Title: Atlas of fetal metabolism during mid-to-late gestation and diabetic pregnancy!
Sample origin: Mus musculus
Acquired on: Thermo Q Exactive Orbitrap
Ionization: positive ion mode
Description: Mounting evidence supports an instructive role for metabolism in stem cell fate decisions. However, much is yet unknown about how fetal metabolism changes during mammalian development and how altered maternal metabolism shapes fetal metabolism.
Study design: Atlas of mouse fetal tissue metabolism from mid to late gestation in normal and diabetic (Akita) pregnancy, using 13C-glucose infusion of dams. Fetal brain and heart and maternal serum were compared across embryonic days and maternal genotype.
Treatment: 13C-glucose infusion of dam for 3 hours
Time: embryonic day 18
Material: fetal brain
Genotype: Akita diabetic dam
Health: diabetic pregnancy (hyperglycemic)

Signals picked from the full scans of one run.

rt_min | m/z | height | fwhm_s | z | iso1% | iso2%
18.70 | 212.0710 | 1.1e4 | 24 | - | - | -
18.70 | 432.2370 | 5.0e3 | 91 | - | - | -
18.76 | 212.1157 | 1.3e4 | 42 | - | - | -
18.76 | 342.1693 | 5.7e3 | 60 | - | - | -
18.82 | 422.8632 | 1.1e4 | 197 | - | - | -
18.82 | 106.9718 | 6.1e3 | 278 | - | - | -
18.82 | 278.9274 | 5.2e3 | 244 | - | - | -
18.82 | 251.9931 | 4.2e3 | 38 | - | - | -
18.87 | 212.0141 | 4.1e4 | 42 | - | - | -
18.87 | 296.0508 | 5.8e3 | 135 | - | - | -
18.87 | 123.0072 | 5.3e3 | 45 | - | - | -
18.87 | 177.0858 | 5.2e3 | 17 | - | - | -
18.87 | 226.0973 | 5.1e3 | 60 | - | - | -
18.93 | 195.1419 | 8.5e3 | 333 | - | - | -
18.93 | 180.9638 | 5.4e3 | 114 | - | - | -
18.93 | 316.9907 | 4.5e3 | 31 | - | - | -
19.05 | 122.9699 | 4.3e3 | 39 | - | - | -
19.11 | 340.9150 | 1.9e4 | 282 | - | - | -
19.11 | 188.9414 | 6.0e3 | 223 | - | - | -
19.11 | 235.1171 | 5.8e3 | 289 | - | - | -
19.16 | 136.0214 | 4.7e4 | 38 | - | - | -
19.16 | 359.9212 | 8.5e3 | 275 | - | - | -
19.16 | 206.1022 | 4.7e3 | 38 | - | - | -
19.16 | 196.1177 | 4.6e3 | 69 | - | - | -
19.22 | 212.0632 | 3.2e4 | 21 | - | - | -
19.22 | 118.1003 | 5.3e3 | 28 | - | - | -
19.22 | 118.0726 | 5.0e3 | 48 | - | - | -
19.22 | 170.1538 | 4.2e3 | 55 | - | - | -
19.28 | 143.0395 | 1.5e5 | 327 | 1 | 5 | -
19.28 | 235.9774 | 5.3e3 | 159 | - | - | -
19.28 | 250.9328 | 5.0e3 | 38 | - | - | -
19.28 | 125.0961 | 4.7e3 | 137 | - | - | -
19.28 | 216.1228 | 4.4e3 | 79 | - | - | -
19.34 | 212.1383 | 1.2e4 | 35 | - | - | -
19.34 | 240.0476 | 8.0e3 | 285 | - | - | -
19.34 | 275.9775 | 6.9e3 | 268 | - | - | -
19.34 | 262.9377 | 6.7e3 | 271 | - | - | -
19.34 | 405.1988 | 5.5e3 | 80 | - | - | -
19.34 | 352.9369 | 5.4e3 | 158 | - | - | -
19.34 | 342.1692 | 5.1e3 | 106 | - | - | -
